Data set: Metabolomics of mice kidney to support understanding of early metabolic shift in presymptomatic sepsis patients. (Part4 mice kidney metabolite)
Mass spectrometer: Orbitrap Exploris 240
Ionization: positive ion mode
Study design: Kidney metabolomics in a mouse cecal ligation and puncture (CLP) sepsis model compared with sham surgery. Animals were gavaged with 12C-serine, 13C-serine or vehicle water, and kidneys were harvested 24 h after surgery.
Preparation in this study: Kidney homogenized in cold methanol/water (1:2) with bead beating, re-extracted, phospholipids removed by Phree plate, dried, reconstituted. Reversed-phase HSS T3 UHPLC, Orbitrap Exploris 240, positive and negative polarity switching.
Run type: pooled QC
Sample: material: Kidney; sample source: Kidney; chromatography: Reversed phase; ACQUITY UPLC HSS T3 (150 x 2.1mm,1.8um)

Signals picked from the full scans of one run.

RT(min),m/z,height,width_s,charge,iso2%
3.53,201.087,2.7e5,5,1,-
3.55,89.964,7.5e5,32,-,-
3.56,175.108,7.4e5,5,1,-
3.56,72.081,2.7e5,6,1,-
3.58,118.086,8.6e5,6,-,-
3.60,264.873,2.7e5,72,-,-
3.62,221.113,3.2e5,5,-,-
3.66,118.086,8.8e5,5,-,-
3.67,117.959,1.5e6,212,-,-
3.71,69.045,4.5e5,73,-,-
3.72,89.964,7.9e5,27,1,-
3.77,118.086,8.7e5,7,-,-
3.78,246.145,1.2e6,5,1,-
3.78,86.096,7.3e5,2,-,-
3.78,87.044,2.4e5,6,-,-
3.79,208.653,2.5e5,5,2,-
3.82,351.159,2.5e5,6,1,-
3.84,232.027,5.0e5,5,1,9
3.84,69.070,3.7e5,4,1,-
3.86,116.107,6.5e5,6,1,-
3.86,247.140,3.7e5,5,1,-
3.91,218.139,9.8e5,6,1,-
3.93,118.086,9.6e5,6,-,-
3.96,69.045,4.6e5,13,-,-
3.99,290.182,2.5e5,5,1,-
4.02,242.089,6.2e5,6,1,8
4.04,189.123,1.1e6,5,1,-
4.05,95.153,1.5e6,6,1,2
4.05,191.103,3.7e5,5,1,-
4.07,140.152,3.2e5,6,-,-
4.09,260.172,1.6e6,6,1,1
4.09,118.086,1.1e6,10,-,-
4.12,150.055,1.7e6,6,1,-
4.12,168.065,1.5e6,6,1,-
4.12,89.964,6.2e5,11,-,-
4.12,69.045,5.4e5,8,-,-
4.13,86.096,1.5e6,2,-,-
4.18,384.188,2.5e5,5,1,-
4.19,345.225,5.6e5,4,1,-
4.19,578.297,4.3e5,5,1,-
4.19,317.182,2.6e5,5,1,-
4.20,87.100,1.5e6,5,1,-
4.20,232.027,1.4e6,5,1,8
4.20,448.210,8.2e5,4,1,5
4.20,317.116,7.8e5,5,1,21
4.20,447.202,6.5e5,5,-,-
4.20,363.121,4.4e5,5,1,-
4.20,763.311,3.8e5,5,1,31
4.20,502.130,3.0e5,5,2,-
4.20,154.084,2.5e5,5,-,-
4.20,474.666,2.4e5,4,2,-
4.21,89.964,4.6e5,3,-,-
4.22,221.095,5.6e5,5,1,6
4.23,367.144,1.9e6,3,1,-
4.23,222.112,1.9e6,7,1,-
4.23,237.090,3.1e5,4,-,-
4.23,246.079,2.6e5,3,-,-
4.24,143.081,3.0e5,3,-,-
4.25,268.140,1.3e6,4,1,-
4.25,343.161,2.6e5,5,-,-
4.26,219.134,2.0e6,4,1,-
4.26,126.091,1.1e6,3,1,-
4.26,355.173,2.5e5,3,-,-
4.28,138.043,1.2e6,5,1,-
4.28,90.055,6.2e5,5,-,-
4.28,74.096,3.6e5,11,-,-
4.28,132.065,3.1e5,4,-,-
4.29,175.002,9.8e5,4,1,8
4.29,236.971,4.9e5,3,-,-
4.29,208.640,4.9e5,4,-,-
4.29,522.327,4.8e5,2,-,-
4.29,132.958,3.4e5,7,-,-
4.29,373.009,2.6e5,3,-,-
4.30,232.129,1.8e6,3,1,-
4.32,382.717,1.2e6,3,2,-
4.32,351.158,3.2e5,3,-,-
4.32,243.145,3.0e5,2,-,-
4.33,335.006,4.5e5,4,1,45
4.34,118.086,1.0e6,78,-,-
4.34,181.026,3.7e5,4,-,-
4.36,345.250,3.1e5,3,-,-
4.37,146.118,4.0e5,9,1,-
4.38,262.129,1.4e6,3,1,-
4.38,139.050,5.7e5,3,-,-
4.38,167.091,5.0e5,9,1,-
4.38,152.107,4.7e5,7,1,-
4.38,206.048,4.0e5,4,1,-
4.38,121.040,3.2e5,3,-,-
4.38,200.128,3.1e5,3,-,-
4.39,226.082,2.0e6,3,1,-
4.39,112.050,1.0e6,2,-,-
4.39,189.073,8.5e5,7,1,-
4.39,317.218,4.7e5,3,-,-
4.40,246.145,1.4e6,3,1,-
4.40,403.230,1.2e6,3,-,-
4.40,318.120,1.1e6,3,1,-
4.40,217.118,6.9e5,4,1,-
4.40,228.134,5.2e5,3,-,-
4.40,229.118,4.3e5,3,-,-
4.40,286.083,4.1e5,3,-,-
4.40,329.722,3.8e5,2,-,-
4.40,247.075,3.7e5,3,-,-
4.40,201.123,3.6e5,3,-,-
4.40,227.103,3.1e5,5,1,-
4.40,347.664,2.7e5,3,-,-
4.40,355.172,2.5e5,3,-,-
4.40,347.229,2.5e5,3,-,-
4.41,123.044,1.2e6,3,-,-
4.41,147.044,9.5e5,3,1,-
4.41,282.006,6.1e5,3,1,-
4.41,204.063,5.3e5,3,-,-
4.41,269.113,4.6e5,3,-,-
4.41,252.151,4.2e5,2,-,-
4.41,319.161,4.1e5,3,-,-
4.41,584.294,2.6e5,2,-,-
4.43,292.651,7.9e5,3,2,-
4.43,289.151,4.5e5,3,-,-
4.43,390.235,2.8e5,2,-,-
4.43,372.213,2.4e5,3,-,-
4.43,388.256,2.4e5,2,-,-
4.44,205.118,8.6e5,3,1,-
4.44,187.108,6.0e5,3,-,-
4.44,134.081,2.6e5,3,-,-
4.44,84.044,2.5e5,67,-,-
4.45,230.125,1.0e6,3,-,-
4.45,207.080,7.0e5,3,-,-
4.45,258.181,6.7e5,3,-,-
4.45,473.932,5.8e5,3,3,-
4.45,233.113,5.2e5,3,1,-
4.46,221.095,2.1e6,4,1,-
4.46,202.119,1.5e6,5,1,-
4.46,328.169,8.1e5,4,2,-
4.46,176.128,7.3e5,3,-,-
4.46,104.053,5.1e5,3,-,-
4.46,239.248,2.6e5,3,-,-
4.47,304.139,1.7e6,3,1,-
4.47,258.108,1.5e6,3,-,-
4.47,310.176,1.4e6,3,1,-
4.47,508.796,8.0e5,3,2,-
4.47,290.182,5.3e5,2,-,-
4.48,204.087,4.3e5,3,-,-
4.48,236.113,2.7e5,3,-,-
4.50,318.177,4.8e5,4,1,-
4.50,260.197,4.0e5,3,-,-
4.50,281.519,3.8e5,2,-,-
4.50,89.964,3.5e5,5,-,-
4.50,74.060,3.2e5,16,-,-
4.50,301.151,2.7e5,2,-,-
4.51,356.193,4.4e5,3,-,-
4.52,289.151,4.0e5,3,-,-
4.52,279.101,3.3e5,3,-,-
4.52,249.108,2.5e5,3,-,-
4.52,331.234,2.5e5,3,-,-
4.53,261.145,1.9e6,3,-,-
4.53,150.077,3.3e5,2,-,-
4.54,326.182,5.8e5,3,-,-
4.55,247.129,1.9e6,3,1,-
4.55,187.108,1.8e6,3,-,-
4.55,381.159,1.1e6,3,-,-
4.55,343.725,8.9e5,3,2,-
4.55,276.101,5.8e5,4,-,-
4.55,86.096,5.6e5,10,-,-
4.55,458.236,2.4e5,3,1,-
4.56,631.123,1.4e6,3,-,-
4.56,576.324,8.8e5,3,2,-
4.56,402.524,6.1e5,3,-,-
4.56,288.665,5.8e5,3,-,-
4.56,175.023,5.6e5,3,-,-
4.56,288.916,3.7e5,3,-,-
4.56,252.966,2.9e5,3,-,-
4.56,154.025,2.4e5,3,-,-
4.57,344.709,3.3e5,3,-,-
4.59,254.489,1.8e6,3,3,-
4.59,180.102,4.8e5,3,-,-
4.59,408.190,4.3e5,3,-,-
4.60,104.071,1.8e6,3,-,-
4.60,344.147,1.1e6,3,1,-
4.60,383.229,8.4e5,3,-,-
4.60,277.158,8.1e5,3,2,-
4.60,310.140,7.9e5,3,-,-
4.60,283.129,7.7e5,3,-,-
4.60,229.118,6.7e5,3,-,-
4.60,262.140,6.1e5,5,1,-
4.60,197.090,4.2e5,3,-,-
4.60,347.229,3.2e5,3,-,-
4.60,437.741,2.5e5,3,-,-
4.60,297.108,2.4e5,3,-,-
4.60,266.139,2.4e5,3,-,-
4.61,245.077,1.1e6,3,-,-
4.61,468.220,5.6e5,3,1,-
4.62,217.118,6.0e5,3,-,-
4.62,150.058,5.2e5,3,1,-
4.62,410.234,2.9e5,3,-,-
4.62,402.246,2.5e5,3,-,-
4.63,422.256,7.4e5,3,2,-
4.63,464.801,4.6e5,2,-,-
4.63,407.177,4.6e5,3,-,-
4.63,90.055,2.5e5,3,-,-
4.64,331.234,6.8e5,3,-,-
4.64,222.656,6.6e5,3,-,-
4.64,390.704,3.0e5,3,-,-
4.64,267.145,2.7e5,3,-,-
4.65,232.129,1.4e6,3,-,-
4.65,278.117,1.1e6,3,-,-
4.65,214.119,1.1e6,3,-,-
4.65,215.103,9.6e5,3,1,-
4.65,287.669,5.6e5,3,-,-
4.65,69.045,4.8e5,19,-,-
4.65,86.060,3.1e5,3,-,-
4.66,259.104,4.0e5,3,-,-
4.66,248.653,2.9e5,3,-,-
4.68,338.075,1.9e6,3,-,-
4.68,373.256,9.0e5,3,-,-
4.68,383.139,7.1e5,3,-,-
4.68,112.050,6.2e5,3,-,-
4.68,282.142,4.9e5,3,-,-
4.68,196.181,4.3e5,3,-,-
4.68,388.256,3.6e5,3,1,-
4.68,147.076,2.6e5,3,-,-
4.68,586.849,2.5e5,2,2,-
4.69,204.134,1.8e6,3,1,-
4.69,354.203,9.6e5,3,-,-
4.69,452.728,6.7e5,3,2,-
4.70,359.204,7.5e5,2,-,-
4.70,258.156,6.2e5,2,-,-
4.70,144.065,2.9e5,3,-,-
4.71,303.166,4.3e5,3,-,-
4.71,222.656,3.2e5,3,-,-
4.72,530.634,1.1e6,3,3,-
4.72,307.025,6.0e5,3,1,47
4.72,345.028,5.3e5,3,-,-
4.72,347.028,4.4e5,3,-,-
4.72,569.310,3.4e5,3,-,-
4.72,222.980,2.8e5,3,-,-
4.72,145.037,2.6e5,3,-,-
4.72,325.148,2.5e5,3,-,-
4.72,240.991,2.5e5,3,-,-
4.73,185.165,1.3e6,3,1,-
4.73,145.049,6.4e5,4,-,-
4.73,365.174,5.6e5,3,-,-
4.73,79.042,3.3e5,3,-,-
4.73,90.055,3.3e5,3,-,-
4.73,185.042,2.5e5,3,-,-
4.74,251.106,8.9e5,3,-,-
4.74,86.096,8.2e5,4,-,-
4.74,416.262,3.1e5,3,-,-
4.74,384.188,3.1e5,3,-,-
4.76,269.161,6.8e5,3,-,-
4.76,258.174,6.4e5,3,2,-
4.76,255.132,3.4e5,3,-,-
4.76,272.160,2.5e5,3,-,-
4.77,375.188,2.9e5,3,-,-
4.77,318.166,2.5e5,4,-,-
4.78,219.712,2.0e6,3,2,-
4.78,286.187,8.3e5,3,1,-
4.79,218.139,1.9e6,3,1,-
4.79,166.072,1.6e6,3,-,-
4.79,427.230,4.8e5,2,-,-
4.79,377.197,4.3e5,3,-,-
4.80,303.145,1.4e6,3,1,-
4.80,233.113,1.4e6,3,-,-
4.80,112.050,7.3e5,3,-,-
4.80,339.059,6.6e5,2,-,-
4.80,359.240,6.0e5,3,-,-
4.80,301.187,5.0e5,3,2,-
4.80,264.144,4.3e5,5,1,-
4.80,322.080,3.6e5,2,-,-
4.80,269.150,2.7e5,4,-,-
4.80,675.331,2.6e5,2,-,-
4.81,388.173,8.4e5,3,-,-
4.81,488.265,6.2e5,3,2,-
4.81,276.156,5.7e5,3,-,-
4.81,72.044,2.7e5,3,-,-
4.81,340.198,2.5e5,3,-,-
4.83,229.155,7.4e5,3,1,-
4.83,337.713,7.3e5,3,-,-
4.83,397.124,4.5e5,3,-,-
4.83,407.207,3.4e5,3,-,-
4.83,236.128,2.9e5,8,1,-
4.84,74.096,3.3e5,42,-,-
4.85,156.138,3.4e5,3,-,-
4.85,384.188,3.3e5,3,-,-
4.85,445.277,2.6e5,3,-,-
4.86,260.149,1.2e6,3,1,-
4.86,215.103,1.2e6,3,1,-
4.86,359.265,9.0e5,3,1,-
4.86,417.246,4.7e5,3,-,-
4.86,311.124,4.4e5,3,-,-
4.86,416.262,4.4e5,3,1,-
4.86,258.174,3.5e5,3,2,-
4.86,174.124,3.3e5,3,-,-
4.86,388.219,3.0e5,3,-,-
4.86,228.087,2.9e5,4,-,-
4.87,232.124,1.2e6,3,2,-
4.87,463.242,1.0e6,3,-,-
4.87,252.159,9.0e5,10,1,-
4.87,288.156,4.7e5,3,-,-
4.88,205.118,1.8e6,3,1,-
4.88,306.166,5.3e5,3,1,-
4.88,317.218,5.1e5,3,-,-
4.88,345.213,4.7e5,3,-,-
4.88,445.733,3.3e5,3,2,-
4.88,260.160,3.2e5,3,1,-
4.90,317.182,3.1e5,3,-,-
4.90,415.195,2.7e5,4,2,-
4.90,129.055,2.5e5,4,-,-
4.91,196.097,1.3e6,3,1,-
4.91,435.202,1.2e6,3,1,-
4.91,389.223,6.4e5,3,3,-
4.91,337.191,3.4e5,3,-,-
4.91,293.674,2.9e5,2,-,-
4.91,292.169,2.6e5,2,-,-
4.91,217.118,2.4e5,3,-,-
4.91,240.087,2.4e5,3,-,-
4.92,359.240,1.1e6,3,1,-
4.92,388.238,9.8e5,3,2,-
4.92,164.057,9.3e5,3,-,-
4.92,259.161,4.2e5,3,3,-
4.92,535.306,4.0e5,2,3,-
4.93,260.197,1.2e6,3,-,-
4.93,113.035,1.0e6,3,-,-
4.93,222.656,7.1e5,3,2,-
4.93,165.041,5.4e5,3,-,-
4.93,317.699,3.9e5,3,-,-
4.93,489.249,3.1e5,3,-,-
4.93,81.033,3.0e5,3,-,-
4.93,117.055,2.6e5,3,-,-
4.94,154.050,1.0e6,3,-,-
4.94,291.672,9.8e5,3,2,-
4.94,356.745,8.5e5,3,2,-
4.94,411.272,6.3e5,3,-,-
4.94,175.048,6.2e5,3,-,-
4.94,206.139,5.1e5,3,2,-
4.94,168.066,3.0e5,3,-,-
4.94,278.125,2.5e5,3,-,-
4.95,253.118,9.4e5,3,-,-
4.95,398.204,6.4e5,3,-,-
4.95,262.165,6.3e5,3,-,-
4.95,270.156,5.9e5,3,-,-
4.95,430.241,5.5e5,3,-,-
4.95,197.626,3.6e5,3,-,-
4.95,359.265,3.1e5,3,-,-
4.95,238.144,2.8e5,15,-,-
4.95,260.635,2.5e5,3,-,-
4.96,112.050,3.5e5,3,-,-
4.96,301.151,3.4e5,3,1,-
4.96,174.124,2.8e5,2,-,-
4.96,381.213,2.7e5,3,-,-
4.96,389.203,2.4e5,3,-,-
4.98,384.704,2.0e6,3,2,-
4.98,482.236,1.7e6,3,1,-
4.98,264.144,4.4e5,5,1,-
4.98,231.134,4.0e5,3,-,-
4.98,176.092,4.0e5,3,-,-
4.98,292.133,3.8e5,3,-,-
4.98,465.293,3.1e5,3,3,-
4.98,258.174,2.8e5,3,-,-
4.98,246.134,2.5e5,5,1,-
4.99,86.060,6.9e5,3,-,-
4.99,478.108,3.4e5,3,-,-
4.99,445.241,3.0e5,3,3,-
4.99,146.081,2.5e5,3,-,-
4.99,131.070,2.4e5,5,-,-
5.00,239.103,1.5e6,3,1,-
5.00,385.129,8.8e5,3,1,-
5.00,244.129,8.4e5,3,-,-
5.00,417.246,3.9e5,3,-,-
5.01,222.112,9.9e5,11,-,-
5.01,467.267,9.5e5,3,2,-
5.01,225.121,5.9e5,3,-,-
5.01,147.047,4.1e5,3,-,-
5.01,246.206,2.7e5,3,-,-
5.01,380.228,2.5e5,3,-,-
5.01,562.674,2.4e5,3,3,-
5.01,425.215,2.4e5,3,-,-
5.02,498.256,9.9e5,3,1,-
5.02,246.145,9.2e5,3,-,-
5.02,328.696,3.4e5,2,2,-
5.02,322.216,3.4e5,2,-,-
5.02,268.127,3.2e5,3,-,-
5.02,70.065,2.9e5,4,-,-
5.02,271.500,2.8e5,3,-,-
5.02,490.287,2.5e5,3,3,-
5.02,320.170,2.4e5,3,1,-
5.03,436.272,9.0e5,3,2,-
5.03,340.198,4.7e5,3,1,-
5.03,406.746,3.3e5,3,-,-
5.03,437.250,2.8e5,3,-,-
5.03,155.081,2.5e5,3,-,-
5.04,471.220,1.1e6,3,1,-
5.04,515.192,9.7e5,3,-,-
5.04,257.113,7.8e5,4,1,-
5.04,80.049,7.5e5,104,-,-
5.04,359.265,5.5e5,3,-,-
5.04,632.842,5.1e5,3,2,-
5.04,326.182,5.0e5,3,1,-
5.04,97.076,3.2e5,21,-,-
5.05,307.044,1.4e6,4,1,7
5.05,359.240,1.4e6,3,1,-
5.05,153.066,1.1e6,3,-,-
